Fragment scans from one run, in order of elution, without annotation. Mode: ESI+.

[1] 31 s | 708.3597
204.042 3
206.080 18
628.268 8
646.301 100
690.242 61

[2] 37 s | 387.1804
96.920 5
103.024 3
104.951 100
109.014 2
118.934 9
126.948 17
136.916 4
144.921 7
233.022 4
244.989 4
262.932 13
265.021 10
280.989 29
369.071 6

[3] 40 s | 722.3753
178.949 5
204.206 30
206.158 100
207.180 7
225.278 6
233.127 5
288.962 5
423.404 15
425.270 7
575.365 12
602.598 8
603.367 9
623.040 6
650.317 5
686.468 10
702.946 4
704.452 22
705.299 33

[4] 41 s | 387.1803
96.928 4
102.947 3
104.944 100
108.914 2
118.944 9
126.903 19
136.961 3
144.906 5
232.976 5
245.063 4
262.928 15
265.113 9
280.977 28
369.125 6

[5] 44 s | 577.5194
134.996 12
137.114 5
149.145 8
165.085 9
221.121 15
239.077 37
247.187 23
265.175 100
281.132 7
313.289 31
321.293 16
355.098 10
503.492 8
517.053 5
523.768 6
559.014 11
559.541 8
560.253 25

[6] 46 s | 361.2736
104.981 11
116.955 15
118.994 21
128.950 16
130.983 21
132.983 14
145.013 12
147.009 13
157.022 19
161.041 12
171.034 24
175.037 12
185.053 15
199.055 12
201.056 13
203.097 61
269.152 100
287.159 16

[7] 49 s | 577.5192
135.109 11
137.110 6
149.102 12
151.106 5
163.154 7
165.066 11
191.135 4
221.124 10
239.133 29
247.248 22
265.201 100
281.064 5
313.197 36
321.328 23
355.134 8
503.472 15
559.235 21
560.247 31

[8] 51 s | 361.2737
104.960 12
116.990 18
118.988 22
128.952 14
131.044 23
133.004 17
144.990 12
147.047 11
157.017 18
171.023 24
175.016 14
185.068 17
187.081 12
199.103 13
201.075 14
203.103 60
269.167 100
287.185 17

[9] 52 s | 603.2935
154.948 6
173.041 2
185.105 3
189.130 6
203.110 6
261.069 4
265.155 5
269.158 92
287.158 69
298.997 4
316.959 24
335.003 11
343.163 6
361.199 100
441.178 13
449.175 3
584.374 4
585.151 45

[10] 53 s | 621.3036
261.096 3
269.138 14
287.281 7
316.989 4
334.978 7
361.199 34
585.248 3
603.156 100
604.347 7

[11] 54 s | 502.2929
269.153 6
287.142 6
361.235 100
441.155 10
459.146 4
484.119 99

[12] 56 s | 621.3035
269.203 12
287.252 8
335.115 6
343.175 3
361.185 34
491.039 2
585.199 3
602.334 2
603.202 100
604.348 6

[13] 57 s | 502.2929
269.150 6
287.156 6
330.315 2
360.672 2
361.197 100
441.149 10
459.304 4
484.157 96

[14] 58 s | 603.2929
155.016 8
185.096 3
189.158 5
203.044 8
245.236 5
259.171 5
261.026 4
265.306 9
269.153 99
287.194 67
298.954 5
316.962 26
334.974 11
339.275 3
343.308 8
361.180 100
441.196 13
585.111 47

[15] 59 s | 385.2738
90.945 68
104.981 74
116.970 67
118.976 70
128.968 61
130.991 100
132.991 60
143.023 60
145.007 80
146.994 50
156.995 66
159.031 59
169.021 56
171.016 74
173.060 60
182.977 52
185.023 57
199.030 47

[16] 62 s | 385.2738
90.936 62
104.970 55
116.943 62
119.000 71
120.941 47
128.981 60
130.992 100
132.987 60
143.004 54
145.012 83
147.003 59
156.971 60
159.035 64
161.051 51
168.997 55
171.108 68
185.049 54
199.078 48

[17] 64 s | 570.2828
155.049 2
213.192 3
227.199 4
283.291 3
293.156 13
311.148 20
339.287 2
385.236 48
398.330 3
465.268 8
495.298 2
509.221 13
532.170 3
534.079 7
552.105 100
553.384 6

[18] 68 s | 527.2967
294.271 3
312.272 4
385.210 11
386.184 91
466.179 2
484.117 3
509.141 100

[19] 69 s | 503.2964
270.191 4
280.953 3
288.118 3
361.201 12
362.228 100
442.167 6
460.197 3
485.163 63

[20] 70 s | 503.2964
270.193 4
280.970 3
288.177 5
361.193 11
362.207 100
442.171 9
460.151 4
485.126 94

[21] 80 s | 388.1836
97.038 5
102.964 4
104.965 100
105.996 57
108.879 4
118.985 9
119.917 6
126.935 20
127.979 7
144.895 5
234.069 4
262.972 8
263.978 15
265.073 5
266.093 8
280.981 17
282.013 31
370.096 5

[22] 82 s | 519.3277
183.977 51
184.951 11
280.991 6
501.308 100
502.878 4

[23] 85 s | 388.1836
96.898 4
103.028 3
104.941 100
105.954 53
118.973 8
119.970 5
126.932 19
128.009 5
137.071 3
144.979 6
234.111 3
262.973 9
263.937 16
264.995 5
266.060 11
280.981 17
282.062 29
370.126 6

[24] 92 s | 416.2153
118.972 100
119.980 51
126.890 7
127.972 2
132.971 9
133.992 7
248.076 3
277.089 4
277.980 7
295.098 9
296.023 15
327.958 5
341.917 2
398.118 5

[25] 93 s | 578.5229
151.126 21
221.045 33
222.215 21
239.064 26
240.119 30
247.291 17
248.142 37
265.203 100
266.262 81
314.276 30
321.087 12
322.305 19
354.990 9
356.067 10
504.538 13
556.446 8
561.353 25
566.033 9

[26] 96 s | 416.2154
118.989 100
119.976 53
127.023 6
128.083 2
132.932 5
134.054 4
277.027 4
278.089 5
280.097 2
295.127 7
296.002 11
327.985 6
398.221 3

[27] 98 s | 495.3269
183.960 34
184.977 12
477.287 100

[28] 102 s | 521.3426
124.992 2
183.997 100
185.022 28
503.285 96

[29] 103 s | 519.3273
184.002 51
184.985 15
280.965 5
501.276 100
502.937 3

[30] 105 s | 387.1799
96.997 5
103.044 2
104.970 100
109.018 3
119.083 9
126.922 18
137.067 5
145.010 5
233.038 5
245.026 4
262.937 14
265.048 11
280.966 34
331.137 4
369.191 7

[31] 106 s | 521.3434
183.952 100
184.963 27
503.272 95

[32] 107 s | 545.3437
183.988 82
185.096 21
527.274 100

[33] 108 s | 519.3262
183.985 49
185.071 13
281.058 4
501.318 100
502.959 2

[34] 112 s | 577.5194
135.078 8
137.118 5
139.119 4
149.086 12
165.173 9
173.089 4
221.120 9
239.097 22
247.271 26
265.169 100
281.126 4
313.190 32
339.170 3
355.073 6
503.420 9
540.934 3
559.326 5
560.233 32

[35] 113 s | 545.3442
183.975 82
184.975 18
527.287 100

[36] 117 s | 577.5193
135.042 9
149.016 9
151.058 6
153.138 6
163.062 5
165.208 6
177.132 5
221.061 13
239.042 29
247.116 28
265.219 100
281.249 6
303.193 5
313.205 35
321.299 11
355.056 10
503.499 11
560.251 40

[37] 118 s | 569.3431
183.971 70
184.968 15
551.319 100

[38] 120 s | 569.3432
183.985 75
185.009 16
551.314 100

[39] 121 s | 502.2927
269.223 5
287.260 6
361.195 82
441.162 13
443.269 4
459.286 8
484.131 100
485.164 3

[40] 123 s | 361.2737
104.946 14
117.054 15
119.105 19
129.058 15
130.982 20
133.070 18
147.105 13
157.003 19
161.172 14
171.023 29
175.141 14
185.051 13
187.081 13
199.110 12
201.059 14
203.095 72
269.155 100
287.221 13

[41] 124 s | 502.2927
269.226 5
287.170 7
330.381 2
361.202 71
441.184 13
443.292 5
459.225 6
484.136 100

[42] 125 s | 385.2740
104.941 55
117.006 63
118.995 71
120.965 46
129.003 45
131.030 100
133.109 48
143.092 51
145.011 80
147.109 48
156.967 50
158.974 54
160.963 51
169.027 43
171.110 58
173.098 50
185.140 43
199.208 42

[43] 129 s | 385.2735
90.974 46
105.066 59
116.992 68
118.997 65
128.945 59
130.977 100
132.968 60
143.074 58
145.081 68
146.973 60
157.077 57
159.104 64
161.012 55
169.074 46
171.023 53
173.033 46
183.053 55
185.036 51

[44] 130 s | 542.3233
183.980 38
387.242 4
483.184 100
524.272 99

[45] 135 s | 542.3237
183.975 29
483.197 100
524.270 65

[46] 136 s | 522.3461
183.969 58
184.998 23
186.005 19
461.268 5
502.377 3
504.309 100

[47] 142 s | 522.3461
183.983 52
184.976 25
185.965 18
461.208 4
502.339 5
504.283 100

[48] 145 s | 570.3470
183.975 45
184.995 16
186.009 10
509.244 14
550.291 4
551.752 3
552.278 100
553.306 5

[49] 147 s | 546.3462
183.992 44
184.986 20
185.991 12
485.194 10
526.364 3
528.268 100
529.295 5

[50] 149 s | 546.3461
183.978 48
185.005 22
185.981 14
485.124 10
526.408 4
528.271 100
529.309 3

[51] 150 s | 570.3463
183.994 42
184.977 15
186.012 8
509.147 12
550.374 3
552.283 100
553.209 3

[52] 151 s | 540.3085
361.172 3
385.222 100
479.229 2
481.226 16
495.439 4
522.167 98

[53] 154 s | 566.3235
183.989 13
383.278 3
507.238 100
548.254 31

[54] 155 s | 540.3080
361.230 5
385.240 100
481.298 10
495.221 5
522.165 89

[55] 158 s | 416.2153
119.002 100
119.984 52
126.985 5
128.004 3
133.055 7
134.010 5
277.002 3
278.044 4
280.182 3
295.027 7
296.000 13
328.050 5
398.260 4

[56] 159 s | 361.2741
90.930 13
105.069 14
116.983 23
118.960 25
129.024 14
130.988 25
132.969 20
147.003 13
157.006 21
161.037 15
171.012 29
175.131 14
185.068 16
187.089 13
201.053 13
203.087 76
269.160 100
287.256 14

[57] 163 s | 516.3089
156.021 5
359.209 4
361.216 99
457.166 48
471.237 6
498.164 100

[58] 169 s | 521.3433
183.984 56
184.985 14
503.258 100

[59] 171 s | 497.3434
183.978 46
184.994 13
479.259 100

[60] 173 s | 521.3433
183.990 54
184.988 15
503.304 100

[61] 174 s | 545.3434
184.001 53
184.987 12
526.338 6
527.318 100

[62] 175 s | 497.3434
183.997 43
185.004 13
479.317 100

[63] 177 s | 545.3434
183.995 49
184.986 11
526.341 6
527.320 100

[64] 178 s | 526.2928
125.005 12
171.074 3
180.935 42
185.081 2
235.108 2
269.154 8
293.243 4
311.236 6
385.209 55
465.259 8
467.158 9
483.248 3
508.151 100

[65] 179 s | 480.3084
339.222 85
419.164 6
451.364 19
462.143 100

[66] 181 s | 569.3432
184.008 44
184.967 7
550.297 16
551.315 100

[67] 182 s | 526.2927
124.892 21
157.073 5
171.021 4
180.913 87
199.145 5
203.025 4
213.192 4
235.036 4
241.182 4
269.269 13
293.147 5
311.323 5
385.190 62
465.285 10
467.281 15
483.253 3
507.254 3
508.187 100

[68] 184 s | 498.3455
184.107 19
185.083 15
186.071 5
437.104 29
480.374 100

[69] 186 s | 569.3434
184.003 44
185.000 9
550.368 19
551.307 100

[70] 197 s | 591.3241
531.204 23
532.195 100
573.235 19
574.328 10

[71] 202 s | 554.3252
170.027 17
385.326 22
536.231 100

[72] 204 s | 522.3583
183.983 57
185.007 4
185.952 3
503.363 12
504.329 100

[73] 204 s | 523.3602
183.978 54
184.986 15
186.109 2
504.281 3
505.291 100

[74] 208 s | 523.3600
183.980 50
184.969 14
504.600 2
505.335 100

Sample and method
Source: Mus musculus
Instrument: LTQ-FT Thermo Scientific
Run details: material: hepatocyte lipid droplets; method: phospholipid positive mode LC-MS, FT-ICR; treatment: fasted, normal chow diet; genotype: wild type
Project: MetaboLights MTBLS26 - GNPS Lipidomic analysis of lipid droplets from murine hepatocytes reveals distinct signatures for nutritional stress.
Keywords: murine
